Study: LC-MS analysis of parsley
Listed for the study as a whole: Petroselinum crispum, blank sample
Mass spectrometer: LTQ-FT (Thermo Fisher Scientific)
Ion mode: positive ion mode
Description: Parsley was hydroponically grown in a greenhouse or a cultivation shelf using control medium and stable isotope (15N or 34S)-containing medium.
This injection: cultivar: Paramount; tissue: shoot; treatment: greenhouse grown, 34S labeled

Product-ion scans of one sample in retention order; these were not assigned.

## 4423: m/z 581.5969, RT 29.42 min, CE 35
	239.1040	100
	240.1258	75
	400.7641	9
	401.9104	8
	405.1998	4
	563.2463	9
	564.0913	7

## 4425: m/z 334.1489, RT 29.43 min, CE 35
	137.0226	100
	316.0375	5

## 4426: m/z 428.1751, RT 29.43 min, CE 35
	162.8526	12
	266.1882	4
	320.1074	9
	320.8999	85
	338.7959	100
	410.3442	5

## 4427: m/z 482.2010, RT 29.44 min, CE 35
	166.0559	100
	302.2696	6
	320.1726	8
	334.8377	12
	350.2690	5
	353.1532	8
	364.1082	13
	400.1363	6
	447.3640	5
	464.1120	22

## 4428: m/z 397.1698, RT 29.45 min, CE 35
	141.1756	7
	185.0096	6
	192.9560	12
	213.1921	19
	217.2046	21
	217.8770	9
	229.1432	11
	230.9095	8
	234.8513	8
	251.1360	7
	258.8646	5
	264.7847	15
	266.0272	5
	267.9709	13
	279.0215	15
	281.9341	7
	304.1733	6
	309.2905	4
	311.7971	4
	316.0140	16
	332.2840	6
	334.0350	8
	336.9599	11
	337.9098	6
	351.1602	7
	353.2114	12
	354.2534	6
	356.3061	10
	361.1997	12
	378.1513	5
	379.2500	100
	380.1596	14

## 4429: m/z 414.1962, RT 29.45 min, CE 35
	136.0805	25
	166.1232	12
	196.0748	6
	207.0382	7
	238.0447	7
	249.0605	13
	252.1411	14
	267.2030	7
	273.2187	33
	275.1410	6
	282.2935	5
	283.1548	5
	291.1476	20
	327.2243	7
	328.0807	6
	332.7384	8
	353.9606	6
	368.2761	6
	369.3288	4
	370.1075	9
	371.2050	10
	396.0666	100

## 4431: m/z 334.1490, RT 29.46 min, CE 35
	136.9431	100
	316.1748	5

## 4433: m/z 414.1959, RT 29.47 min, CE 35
	135.9047	22
	138.1400	4
	160.9469	4
	165.9758	7
	171.0929	5
	189.0158	8
	201.1854	7
	234.8810	10
	240.2192	8
	248.1385	5
	249.0816	20
	252.0668	42
	273.1041	24
	275.0461	6
	291.2898	37
	293.0905	13
	302.2516	6
	308.9257	4
	313.2882	5
	323.2096	5
	325.2423	4
	338.8433	10
	343.7792	9
	349.3691	23
	361.2361	7
	367.7527	4
	378.3526	23
	379.1017	13
	383.1779	10
	396.2166	100
	397.4146	14
	404.9772	7
	406.2547	5

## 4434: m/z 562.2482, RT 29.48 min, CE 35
	165.9862	31
	199.0545	35
	216.8684	18
	228.9519	64
	241.0917	4
	246.8005	27
	249.0885	5
	259.0416	4
	261.0675	5
	262.2190	10
	294.9174	27
	297.8052	4
	359.2162	6
	361.0977	5
	386.2877	5
	395.3905	5
	396.7788	100
	410.1534	4
	543.2426	7
	544.0368	7
	545.0823	4
	550.3168	6

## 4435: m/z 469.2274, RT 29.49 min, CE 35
	141.9264	9
	240.9544	6
	254.0694	19
	261.1841	5
	271.2760	7
	289.0021	16
	307.0999	26
	315.0084	6
	321.2686	5
	335.0797	6
	338.7429	6
	351.1660	100
	366.0392	6
	375.8386	5
	382.9363	12
	393.9980	78
	395.7653	13
	404.2315	16
	405.1480	4
	425.2502	4
	433.2529	47
	434.2751	8
	451.2175	84
	451.9770	9

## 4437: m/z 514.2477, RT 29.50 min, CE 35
	166.0449	98
	167.0488	30
	168.1527	6
	182.9409	27
	213.1050	8
	220.2581	28
	226.0928	10
	243.8516	9
	247.0170	9
	262.2741	6
	276.8339	4
	316.9435	14
	333.4036	11
	335.6986	12
	345.9916	9
	349.0639	10
	352.0621	26
	353.2877	5
	362.2794	7
	380.2973	9
	382.2808	100
	396.1382	15
	401.4344	12
	426.4680	7
	427.2605	5
	430.3681	8
	448.9508	17
	457.3881	24
	461.7347	8
	468.1943	16
	478.3029	27
	479.2473	4
	486.5349	12
	491.9026	10
	496.0379	35
	496.6638	5

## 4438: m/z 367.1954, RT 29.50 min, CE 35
	131.1221	9
	157.9585	5
	173.1029	11
	176.7846	9
	188.0977	9
	188.8875	7
	192.0846	40
	205.1908	70
	217.0696	13
	226.2173	5
	229.0088	5
	231.1566	42
	236.8524	5
	240.1798	13
	241.1364	8
	244.7776	5
	248.9537	5
	261.9299	5
	267.1084	4
	271.3253	11
	274.9901	6
	279.2627	19
	305.3170	13
	309.3408	7
	320.9501	38
	322.0583	6
	325.1139	10
	331.1335	34
	337.3775	4
	338.6994	11
	349.1345	100
	350.3250	29
	358.2862	14

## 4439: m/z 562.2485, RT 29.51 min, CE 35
	163.1763	6
	166.1067	55
	169.1080	11
	199.0170	56
	216.8411	17
	228.9772	100
	241.0769	7
	246.7413	40
	259.2314	5
	295.0495	39
	359.1763	7
	377.1547	6
	378.9146	8
	385.1677	5
	396.3011	50
	396.9818	94
	406.3695	5
	429.1929	5
	430.0513	16
	461.9035	9
	500.2798	11
	524.2672	4
	526.8404	5
	544.3094	17
	548.3266	5

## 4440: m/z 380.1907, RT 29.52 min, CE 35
	118.9373	8
	142.0305	7
	182.8121	37
	190.8212	14
	200.8074	26
	204.2073	11
	214.9829	18
	217.2590	4
	218.2304	31
	223.1507	5
	231.0519	6
	232.8445	22
	247.8659	5
	255.1367	6
	259.0618	9
	261.2698	10
	272.1847	8
	273.1608	4
	298.8159	8
	309.0567	7
	311.8434	5
	325.7401	4
	327.1027	8
	334.2749	22
	335.0623	7
	336.0865	7
	344.0471	18
	345.1012	5
	352.4358	8
	362.1861	100
	362.8976	30
	371.2752	11

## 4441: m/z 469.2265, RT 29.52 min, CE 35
	133.9462	4
	166.1990	7
	217.2696	4
	221.1269	10
	245.1006	6
	258.1992	10
	263.9062	5
	264.9233	5
	271.1148	10
	275.8201	10
	279.1349	5
	283.0370	10
	288.9284	18
	307.0706	56
	318.7432	19
	322.8855	7
	331.1297	12
	340.3401	8
	348.3935	7
	351.1211	62
	375.3433	5
	378.0717	11
	385.2148	8
	394.1104	85
	397.1753	7
	401.3336	11
	421.7638	8
	424.9416	13
	427.9773	13
	433.1570	39
	433.9643	14
	445.3386	8
	451.1310	100
	452.3376	6

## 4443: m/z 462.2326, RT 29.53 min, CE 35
	134.9853	7
	166.0732	100
	167.1057	75
	234.9989	5
	287.2531	59
	301.0563	21
	445.2885	38
	446.0884	4

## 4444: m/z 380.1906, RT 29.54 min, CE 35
	183.1241	9
	187.1079	10
	193.1756	10
	200.8827	7
	215.1198	40
	216.9850	5
	217.9752	41
	231.9164	6
	233.0073	15
	234.2392	6
	239.1283	4
	253.0591	9
	255.9714	6
	259.2065	11
	282.2123	19
	284.7418	16
	290.3499	8
	292.0017	5
	298.3488	6
	308.0259	6
	308.7246	5
	312.0287	5
	318.1003	15
	322.1835	5
	326.7027	7
	333.9249	10
	335.0273	5
	344.4143	7
	346.9783	12
	349.6831	5
	362.2315	100

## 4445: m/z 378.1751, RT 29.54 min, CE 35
	136.9612	8
	180.8091	51
	191.0034	6
	197.1050	6
	216.0387	10
	217.1834	27
	254.9735	9
	278.1630	5
	290.1479	4
	297.2419	8
	302.1230	5
	303.2035	7
	307.0778	8
	315.1574	6
	316.2237	5
	324.9474	12
	328.1632	7
	337.2245	6
	342.1632	7
	342.8498	7
	348.0615	8
	360.3217	100
	361.1101	44

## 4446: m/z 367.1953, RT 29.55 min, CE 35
	130.8514	12
	136.9133	7
	158.0407	6
	167.0525	11
	168.8704	10
	175.1599	8
	187.9205	23
	192.0602	35
	202.1819	20
	202.9464	16
	204.9863	52
	213.0376	6
	214.8424	6
	222.8313	5
	231.0555	80
	237.2236	7
	245.1868	5
	253.2348	7
	261.3163	10
	276.7833	8
	278.8810	6
	283.3029	13
	302.9920	10
	307.0495	13
	319.7914	8
	320.9933	18
	322.2289	6
	323.2181	12
	325.0188	7
	328.2925	6
	331.3044	18
	335.3311	10
	337.2496	34
	339.3272	7
	349.2914	100
	350.2300	21

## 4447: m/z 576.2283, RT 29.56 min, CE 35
	166.0141	100
	217.0764	6
	249.0813	11
	357.2150	5
	414.0071	8
	427.9240	4
	547.4288	5
	558.2086	8
	567.6010	5

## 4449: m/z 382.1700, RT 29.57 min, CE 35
	166.9884	7
	174.9607	9
	220.1683	100
	346.3307	5
	364.2009	21

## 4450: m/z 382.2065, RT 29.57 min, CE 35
	167.1999	8
	174.8357	5
	220.1145	100
	346.2625	4
	364.3627	17

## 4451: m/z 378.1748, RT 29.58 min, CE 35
	137.0428	26
	163.0204	12
	179.9068	4
	180.9062	53
	185.2098	15
	191.1007	17
	197.1133	14
	216.1380	22
	217.1995	21
	223.1225	4
	247.1684	9
	256.0022	5
	263.1955	7
	264.8748	5
	276.2165	6
	288.9001	7
	303.0953	10
	307.1267	12
	313.1594	15
	318.1583	4
	319.0531	5
	333.1273	12
	337.1358	12
	348.3329	15
	360.3781	100
	361.0738	100
	369.3602	13

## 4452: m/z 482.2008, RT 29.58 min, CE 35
	163.0672	5
	166.0367	100
	167.0938	59
	216.1808	4
	234.1576	10
	250.9290	5
	254.1913	6
	285.0352	9
	287.3127	6
	297.1413	8
	301.9815	8
	302.9014	6
	307.2553	7
	313.2339	9
	314.2272	12
	320.3230	6
	321.3094	15
	327.2308	6
	347.3078	9
	351.2319	15
	365.0121	23
	379.1163	6
	401.2742	13
	404.3001	6
	437.2439	9
	439.1974	8
	448.3212	10
	450.9543	7
	459.2141	6
	465.1307	53
	466.2689	7

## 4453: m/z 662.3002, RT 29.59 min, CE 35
	193.1469	9
	203.1629	37
	245.0351	18
	257.0299	19
	258.7231	35
	263.1175	65
	277.1845	17
	281.2297	61
	293.1403	18
	294.9795	51
	299.1999	21
	316.8970	71
	323.2070	9
	327.6792	19
	329.2779	13
	347.1320	53
	349.2673	18
	366.9706	17
	407.1824	16
	436.9514	20
	460.2340	33
	461.0560	13
	478.5446	33
	486.5736	13
	496.9833	37
	503.9600	16
	507.8044	10
	529.0521	11
	531.9964	14
	541.5082	22
	543.8820	13
	545.7822	9
	557.4095	20
	607.8332	11
	626.2722	35
	644.0652	100

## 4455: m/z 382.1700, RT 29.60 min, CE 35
	166.9848	8
	174.9366	5
	220.1493	100
	346.3158	4
	364.3392	9

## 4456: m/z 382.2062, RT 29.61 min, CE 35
	167.1169	8
	220.0429	100
	364.2517	13

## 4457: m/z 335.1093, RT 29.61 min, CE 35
	136.9511	100
	138.0038	31
	173.0802	7
	261.1020	6
	287.3083	7
	289.1127	6
	316.9458	29
	326.1460	11

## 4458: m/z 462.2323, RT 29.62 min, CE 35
	135.1631	8
	165.9793	100
	167.0582	74
	270.2219	5
	287.1651	25
	298.0090	7
	300.9774	12
	316.0093	4
	409.3579	5
	445.3114	54

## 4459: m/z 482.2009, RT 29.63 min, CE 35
	166.0825	96
	167.0799	100
	307.1491	15
	354.1785	5
	364.8250	10
	393.2431	5
	401.2596	4
	407.7047	12
	447.1146	8
	451.4423	6
	465.2820	58
	466.2806	9
	474.4441	5

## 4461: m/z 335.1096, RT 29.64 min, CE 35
	137.0040	100
	138.0641	39
	173.1428	10
	180.0610	5
	289.1919	5
	307.2952	4
	315.9784	9
	317.0353	25

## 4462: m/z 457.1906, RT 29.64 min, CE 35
	217.1933	4
	291.9282	6
	294.9231	11
	303.2773	8
	321.2110	5
	324.9806	5
	338.9973	63
	385.2169	6
	413.4584	4
	422.2942	7
	439.2209	100

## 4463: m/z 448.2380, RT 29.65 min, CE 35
	269.1679	100
	430.2746	4
	431.1424	9

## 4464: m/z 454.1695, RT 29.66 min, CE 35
	256.0906	5
	274.1308	8
	291.0237	62
	292.1485	100
	293.1190	4
	322.1671	58
	418.7016	12
	436.2199	30

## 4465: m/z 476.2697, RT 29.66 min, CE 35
	166.1029	7
	261.0020	6
	269.1683	100
	278.9877	8
	458.2267	5

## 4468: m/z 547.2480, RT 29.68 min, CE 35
	166.1036	11
	201.0069	8
	219.2497	6
	220.1406	56
	381.9034	100
	385.0073	5
	414.2542	4
	529.3743	25

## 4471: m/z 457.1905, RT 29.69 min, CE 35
	145.0593	5
	147.9007	8
	277.1526	13
	280.1501	11
	294.1267	6
	299.8694	7
	317.2816	10
	321.1260	23
	325.3079	12
	334.0467	4
	337.3098	9
	339.0468	60
	351.1474	9
	411.1205	16
	421.0791	14
	422.1182	8
	425.1668	7
	426.8770	6
	439.0442	100
	440.3127	15
	447.6542	9

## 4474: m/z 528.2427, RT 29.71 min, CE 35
	153.0190	4
	164.9018	4
	165.9701	100
	200.9912	44
	366.1438	5
	510.2455	8

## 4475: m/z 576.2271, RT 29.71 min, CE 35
	166.0242	100
	167.1224	4
	357.1675	5
	558.3105	7

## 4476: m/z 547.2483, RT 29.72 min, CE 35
	165.9955	15
	167.1429	4
	218.9464	6
	220.1241	57
	381.9093	100
	385.2595	6
	457.4403	4
	463.0688	5
	531.1386	5
